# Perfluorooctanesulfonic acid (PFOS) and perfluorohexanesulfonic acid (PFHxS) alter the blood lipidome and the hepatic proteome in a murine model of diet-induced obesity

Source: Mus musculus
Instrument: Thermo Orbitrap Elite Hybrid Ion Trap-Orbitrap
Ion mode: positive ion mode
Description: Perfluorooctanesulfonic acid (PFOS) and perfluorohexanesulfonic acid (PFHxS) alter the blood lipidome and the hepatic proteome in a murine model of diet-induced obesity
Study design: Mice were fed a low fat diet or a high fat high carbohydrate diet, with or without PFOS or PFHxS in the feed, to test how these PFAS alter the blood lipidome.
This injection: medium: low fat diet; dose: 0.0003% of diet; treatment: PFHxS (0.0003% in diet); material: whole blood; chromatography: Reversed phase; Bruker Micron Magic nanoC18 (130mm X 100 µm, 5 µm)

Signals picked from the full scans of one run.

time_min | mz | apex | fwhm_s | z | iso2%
48.65 | 587.161 | 2.5e3 | 43 | 1 | 26
48.65 | 354.628 | 1.3e3 | 59 | - | -
48.65 | 703.573 | 1.2e3 | 75 | - | -
48.65 | 683.456 | 1.1e3 | 62 | - | -
48.65 | 537.966 | 1.0e3 | 104 | - | -
48.65 | 443.068 | 1.0e3 | 47 | - | -
48.65 | 404.943 | 9.8e2 | 36 | - | -
48.65 | 355.370 | 8.5e2 | 26 | - | -
48.65 | 354.741 | 8.5e2 | 85 | - | -
48.65 | 737.178 | 8.3e2 | 35 | - | -
48.65 | 605.549 | 8.3e2 | 36 | - | -
48.65 | 827.192 | 7.1e2 | 35 | - | -
48.65 | 517.050 | 7.1e2 | 67 | - | -
48.70 | 727.482 | 1.6e3 | 65 | 2 | -
48.70 | 622.112 | 1.4e3 | 39 | - | -
48.70 | 752.195 | 9.4e2 | 62 | - | -
48.70 | 519.102 | 8.0e2 | 104 | - | -
48.73 | 612.162 | 7.2e3 | 93 | 1 | -
48.73 | 354.675 | 1.2e3 | 22 | - | -
48.73 | 354.770 | 9.4e2 | 68 | - | -
48.73 | 914.193 | 7.6e2 | 28 | - | -
48.73 | 553.016 | 6.7e2 | 115 | - | -
48.76 | 749.495 | 2.3e3 | 69 | - | -
48.76 | 371.065 | 1.9e3 | 16 | - | -
48.76 | 355.515 | 1.4e3 | 33 | - | -
48.76 | 603.174 | 1.4e3 | 51 | - | -
48.76 | 705.972 | 1.1e3 | 72 | - | -
48.76 | 354.625 | 1.1e3 | 24 | - | -
48.76 | 355.500 | 9.6e2 | 70 | - | -
48.76 | 753.192 | 9.0e2 | 20 | - | -
48.76 | 354.193 | 8.7e2 | 84 | - | -
48.76 | 373.044 | 8.2e2 | 16 | - | -
48.76 | 1301.318 | 8.1e2 | 19 | - | -
48.76 | 837.217 | 7.4e2 | 25 | - | -
48.76 | 633.091 | 6.5e2 | 16 | - | -
48.76 | 631.188 | 5.9e2 | 31 | - | -
48.76 | 685.434 | 5.8e2 | 27 | - | -
48.79 | 359.069 | 5.6e3 | 154 | - | -
48.79 | 621.113 | 3.4e3 | 40 | - | -
48.79 | 354.801 | 8.1e2 | 27 | - | -
48.82 | 650.178 | 3.9e3 | 67 | 1 | 31
48.82 | 636.162 | 2.8e3 | 80 | 1 | 34
48.82 | 460.987 | 1.2e3 | 113 | - | -
48.82 | 354.614 | 9.5e2 | 87 | - | -
48.85 | 355.425 | 1.3e3 | 85 | - | -
48.85 | 354.651 | 9.6e2 | 27 | - | -
48.85 | 355.355 | 8.0e2 | 28 | - | -
48.85 | 369.049 | 6.8e2 | 21 | - | -
48.92 | 355.565 | 1.0e3 | 52 | - | -
48.92 | 458.971 | 9.3e2 | 87 | - | -
48.92 | 837.548 | 6.6e2 | 27 | - | -
48.92 | 355.638 | 6.3e2 | 22 | - | -
49.06 | 354.685 | 9.5e2 | 58 | - | -
49.11 | 770.133 | 7.7e2 | 23 | - | -
49.15 | 355.534 | 1.1e3 | 31 | - | -
49.17 | 354.657 | 1.1e3 | 44 | - | -
49.17 | 400.011 | 7.4e2 | 26 | - | -
49.17 | 355.362 | 6.3e2 | 24 | - | -
49.22 | 375.078 | 1.8e3 | 82 | - | -
49.22 | 355.506 | 1.5e3 | 70 | - | -
49.22 | 355.441 | 1.1e3 | 69 | - | -
49.22 | 355.538 | 9.2e2 | 11 | - | -
49.22 | 429.641 | 7.1e2 | 33 | - | -
49.22 | 354.532 | 6.1e2 | 31 | - | -
49.30 | 595.135 | 7.1e3 | 16 | 1 | -
49.30 | 433.047 | 1.3e3 | 145 | - | -
49.30 | 433.065 | 1.1e3 | 55 | - | -
49.30 | 354.675 | 1.1e3 | 52 | - | -
49.30 | 765.155 | 1.0e3 | 24 | 1 | -
49.30 | 355.493 | 9.9e2 | 50 | - | -
49.30 | 429.621 | 9.6e2 | 24 | - | -
49.30 | 771.077 | 7.3e2 | 23 | - | -
49.30 | 355.377 | 7.0e2 | 35 | - | -
49.36 | 912.213 | 2.9e3 | 23 | 1 | -
49.36 | 1059.251 | 1.7e3 | 13 | - | -
49.36 | 800.158 | 1.1e3 | 31 | - | -
49.36 | 354.596 | 9.0e2 | 41 | - | -
49.36 | 355.509 | 8.9e2 | 28 | - | -
49.36 | 1299.319 | 8.5e2 | 32 | - | -
49.44 | 833.239 | 1.1e3 | 19 | - | -
49.44 | 428.553 | 1.0e3 | 30 | - | -
49.44 | 901.210 | 9.0e2 | 28 | 1 | -
49.51 | 354.688 | 1.0e3 | 23 | - | -
49.51 | 1057.294 | 7.2e2 | 22 | - | -
49.56 | 355.460 | 1.1e3 | 95 | - | -
49.56 | 429.425 | 7.4e2 | 31 | - | -
49.61 | 354.629 | 9.5e2 | 31 | - | -
49.83 | 439.203 | 8.6e3 | 53 | - | -
49.83 | 429.697 | 2.7e3 | 27 | - | -
49.83 | 355.528 | 2.3e3 | 13 | - | -
49.97 | 1259.324 | 1.0e4 | 38 | 1 | -
49.97 | 403.981 | 9.3e3 | 39 | - | -
49.97 | 365.320 | 6.6e3 | 29 | - | -
49.97 | 429.738 | 2.8e3 | 25 | - | -
49.97 | 428.529 | 2.3e3 | 25 | - | -
50.04 | 534.969 | 1.3e4 | 43 | 1 | 25
50.04 | 382.045 | 1.2e4 | 67 | - | -
50.04 | 397.117 | 1.1e4 | 33 | 1 | -
50.04 | 368.992 | 7.6e3 | 29 | - | -
50.04 | 727.142 | 7.2e3 | 42 | - | -
50.04 | 363.022 | 6.7e3 | 50 | - | -
50.04 | 728.142 | 6.2e3 | 29 | - | -
50.04 | 414.057 | 5.8e3 | 75 | - | -
50.04 | 429.441 | 5.2e3 | 17 | - | -
50.04 | 457.084 | 5.0e3 | 71 | - | -
50.04 | 429.619 | 4.9e3 | 33 | - | -
50.04 | 420.993 | 4.6e3 | 25 | - | -
50.04 | 355.336 | 4.0e3 | 13 | - | -
50.04 | 1095.256 | 3.8e3 | 50 | - | -
50.04 | 404.979 | 3.7e3 | 38 | - | -
50.04 | 507.083 | 3.7e3 | 48 | - | -
50.04 | 490.092 | 3.2e3 | 21 | - | -
50.04 | 579.533 | 3.1e3 | 25 | - | -
50.04 | 531.101 | 2.4e3 | 33 | - | -
50.11 | 799.180 | 1.0e4 | 38 | 1 | 38
50.11 | 711.109 | 9.8e3 | 71 | 1 | 48
50.11 | 819.208 | 6.5e3 | 71 | 1 | -
50.11 | 471.135 | 5.4e3 | 33 | - | -
50.11 | 608.987 | 5.1e3 | 75 | 1 | -
50.11 | 428.597 | 4.7e3 | 38 | - | -
50.11 | 368.425 | 3.7e3 | 29 | - | -
50.11 | 457.120 | 3.5e3 | 58 | - | -
50.11 | 593.597 | 2.9e3 | 25 | - | -
50.17 | 443.105 | 1.4e4 | 71 | 1 | -
50.17 | 873.199 | 1.0e4 | 33 | 1 | 67
50.17 | 423.324 | 7.5e3 | 21 | - | -
50.17 | 697.058 | 7.2e3 | 67 | - | -
50.17 | 947.217 | 6.9e3 | 38 | 1 | 59
50.17 | 595.135 | 6.8e3 | 38 | - | -
50.17 | 1063.230 | 6.1e3 | 46 | - | -
50.17 | 669.173 | 5.4e3 | 79 | - | -
50.17 | 640.089 | 5.3e3 | 75 | - | -
50.17 | 1096.256 | 5.0e3 | 46 | 1 | -
50.17 | 729.139 | 4.8e3 | 29 | - | -
50.17 | 1157.275 | 3.7e3 | 29 | - | -
50.17 | 609.396 | 3.6e3 | 38 | - | -
50.17 | 1059.249 | 3.6e3 | 29 | - | -
50.17 | 770.133 | 3.3e3 | 42 | - | -
50.17 | 989.210 | 3.0e3 | 29 | - | -
50.17 | 705.971 | 3.0e3 | 29 | - | -
50.17 | 429.629 | 3.0e3 | 43 | - | -
50.17 | 460.988 | 3.0e3 | 33 | - | -
50.17 | 794.524 | 2.7e3 | 39 | - | -
50.17 | 699.057 | 2.6e3 | 38 | - | -
50.24 | 478.998 | 3.5e3 | 46 | - | -
50.24 | 429.678 | 2.9e3 | 38 | - | -
50.24 | 737.177 | 2.9e3 | 42 | - | -
50.31 | 914.192 | 5.6e3 | 62 | - | -
50.38 | 727.451 | 2.9e3 | 17 | - | -
50.46 | 727.482 | 5.3e3 | 54 | - | -
50.53 | 794.023 | 4.3e3 | 75 | - | -
50.53 | 987.210 | 4.3e3 | 62 | - | -
50.60 | 766.159 | 1.3e4 | 29 | - | -
50.60 | 361.032 | 9.9e3 | 25 | - | -
50.60 | 550.627 | 9.5e3 | 58 | - | -
50.60 | 523.133 | 9.0e3 | 33 | - | -
50.60 | 452.076 | 8.0e3 | 67 | - | -
50.60 | 795.218 | 7.9e3 | 67 | 1 | -
50.60 | 1156.277 | 7.7e3 | 58 | - | -
50.60 | 804.261 | 7.7e3 | 29 | - | -
50.60 | 765.153 | 7.4e3 | 37 | - | -
50.60 | 435.078 | 7.3e3 | 67 | - | -
50.60 | 610.182 | 6.9e3 | 37 | - | -
50.60 | 428.739 | 6.6e3 | 58 | - | -
50.60 | 915.190 | 6.5e3 | 54 | - | -
50.60 | 487.076 | 6.5e3 | 62 | - | -
50.60 | 625.037 | 6.1e3 | 67 | - | -
50.60 | 493.050 | 5.1e3 | 75 | - | -
50.60 | 1062.230 | 5.0e3 | 58 | - | -
50.60 | 354.347 | 4.9e3 | 79 | - | -
50.60 | 728.142 | 4.1e3 | 33 | - | -
50.60 | 639.070 | 3.8e3 | 33 | - | -
50.60 | 1060.250 | 3.3e3 | 42 | - | -
50.66 | 932.200 | 1.3e4 | 54 | - | -
50.66 | 762.180 | 1.3e4 | 33 | - | -
50.66 | 552.330 | 1.3e4 | 84 | - | -
50.66 | 483.076 | 1.2e4 | 33 | - | -
50.66 | 751.194 | 1.2e4 | 37 | - | -
50.66 | 812.614 | 1.2e4 | 144 | 1 | -
50.66 | 771.510 | 1.1e4 | 29 | 2 | -
50.66 | 718.573 | 1.1e4 | 62 | - | -
50.66 | 1221.341 | 1.1e4 | 29 | 1 | 69
50.66 | 1055.294 | 1.0e4 | 29 | 1 | -
50.66 | 817.255 | 1.0e4 | 16 | 1 | -
50.66 | 765.211 | 9.9e3 | 50 | 1 | 41
50.66 | 752.195 | 9.7e3 | 33 | 1 | -
50.66 | 793.520 | 9.5e3 | 29 | - | -
50.66 | 1054.295 | 9.5e3 | 25 | - | -
50.66 | 449.121 | 9.5e3 | 54 | - | -
50.66 | 980.275 | 9.4e3 | 25 | 1 | 44
50.66 | 911.212 | 9.3e3 | 46 | 1 | -
50.66 | 617.117 | 9.3e3 | 54 | - | -
50.66 | 749.496 | 9.2e3 | 29 | 2 | -
50.66 | 814.630 | 9.2e3 | 173 | 1 | -
50.66 | 647.163 | 9.0e3 | 54 | 1 | -
50.66 | 633.148 | 9.0e3 | 50 | - | -
50.66 | 730.573 | 8.0e3 | 59 | - | -
50.66 | 571.166 | 8.0e3 | 54 | - | -
50.66 | 427.923 | 7.7e3 | 62 | - | -
50.66 | 570.545 | 7.7e3 | 63 | - | -
